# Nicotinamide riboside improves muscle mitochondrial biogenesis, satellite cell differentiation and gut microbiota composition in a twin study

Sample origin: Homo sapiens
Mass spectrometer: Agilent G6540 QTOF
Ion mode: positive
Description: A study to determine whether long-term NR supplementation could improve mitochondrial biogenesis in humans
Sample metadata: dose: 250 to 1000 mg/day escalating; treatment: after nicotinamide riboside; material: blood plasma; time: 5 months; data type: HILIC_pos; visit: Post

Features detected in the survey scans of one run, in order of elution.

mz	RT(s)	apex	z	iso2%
1044.582	89	1.3e3	1	26
142.087	89	9.4e2	-	-
1035.638	89	5.8e2	1	-
1254.903	89	5.3e2	1	-
318.228	89	5.1e2	-	-
384.773	89	1.7e3	2	-
595.257	89	1.5e3	1	-
1011.640	89	1.4e3	1	-
506.324	89	1.2e3	-	-
1484.987	89	8.7e2	1	-
540.304	89	6.2e2	-	-
523.290	89	5.9e2	-	-
300.199	89	5.2e2	-	-
987.643	90	2.2e3	1	-
208.135	90	2.2e3	-	-
1001.661	90	2.1e3	1	-
506.357	90	1.8e3	1	-
532.282	90	1.4e3	-	-
139.123	90	1.3e3	-	-
585.234	90	7.1e2	-	-
476.312	90	5.8e2	-	-
975.647	90	2.0e3	1	-
574.317	90	7.5e2	1	-
212.143	90	7.3e2	-	-
999.647	90	6.7e2	1	-
513.414	90	6.2e2	-	-
220.133	90	5.8e2	-	-
378.176	90	4.4e2	-	-
132.102	91	2.0e3	-	-
640.317	91	1.9e3	1	-
504.308	91	1.7e3	-	-
480.308	91	1.6e3	-	-
834.600	91	6.5e2	-	-
1124.507	91	4.9e2	1	-
213.196	91	4.9e2	-	-
565.568	91	4.5e2	-	-
195.147	91	4.4e2	-	-
422.349	91	4.0e2	-	-
410.348	91	3.8e2	-	-
172.098	91	3.8e2	-	-
504.339	92	1.9e3	-	-
212.146	92	8.9e2	-	-
168.121	92	6.3e2	-	-
675.541	92	4.7e2	-	-
632.184	92	3.8e2	-	-
709.099	92	3.8e2	-	-
154.062	92	1.8e3	-	-
159.028	92	1.6e3	-	-
244.191	92	1.5e3	-	-
227.174	92	1.3e3	-	-
428.337	92	9.2e2	-	-
384.771	92	7.0e2	-	-
815.002	92	5.5e2	-	-
399.163	92	5.4e2	-	-
169.132	92	5.1e2	-	-
710.205	92	5.1e2	-	-
454.371	92	4.3e2	-	-
181.083	93	2.1e3	-	-
239.149	93	8.5e2	-	-
234.222	93	6.2e2	-	-
309.297	93	5.3e2	-	-
385.351	93	4.6e2	-	-
532.440	93	4.3e2	-	-
566.570	93	3.8e2	-	-
162.128	93	5.7e2	-	-
352.321	93	5.1e2	-	-
813.008	93	4.6e2	-	-
659.516	93	4.5e2	-	-
234.096	93	4.4e2	-	-
480.342	94	1.6e3	1	-
935.610	94	1.5e3	1	-
60.080	94	1.2e3	-	-
506.264	94	1.1e3	-	-
146.060	94	9.9e2	-	-
469.389	94	8.7e2	-	-
347.234	94	7.0e2	-	-
301.117	94	6.6e2	-	-
985.623	94	5.9e2	-	-
280.238	94	5.8e2	-	-
378.332	94	5.5e2	-	-
340.349	94	5.1e2	-	-
440.383	94	4.9e2	-	-
123.097	94	4.0e2	-	-
472.374	94	3.9e2	-	-
283.130	95	5.2e2	-	-
119.090	95	4.6e2	-	-
347.313	95	4.4e2	-	-
365.344	95	4.0e2	-	-
663.453	95	2.2e3	-	-
336.315	95	1.1e3	-	-
168.115	95	1.0e3	-	-
156.113	95	6.7e2	-	-
711.101	95	6.4e2	-	-
312.159	95	6.2e2	-	-
464.283	95	6.2e2	-	-
229.198	95	5.8e2	-	-
631.175	95	4.7e2	-	-
146.027	96	4.3e2	-	-
243.209	97	4.0e2	-	-
466.292	98	1.1e3	-	-
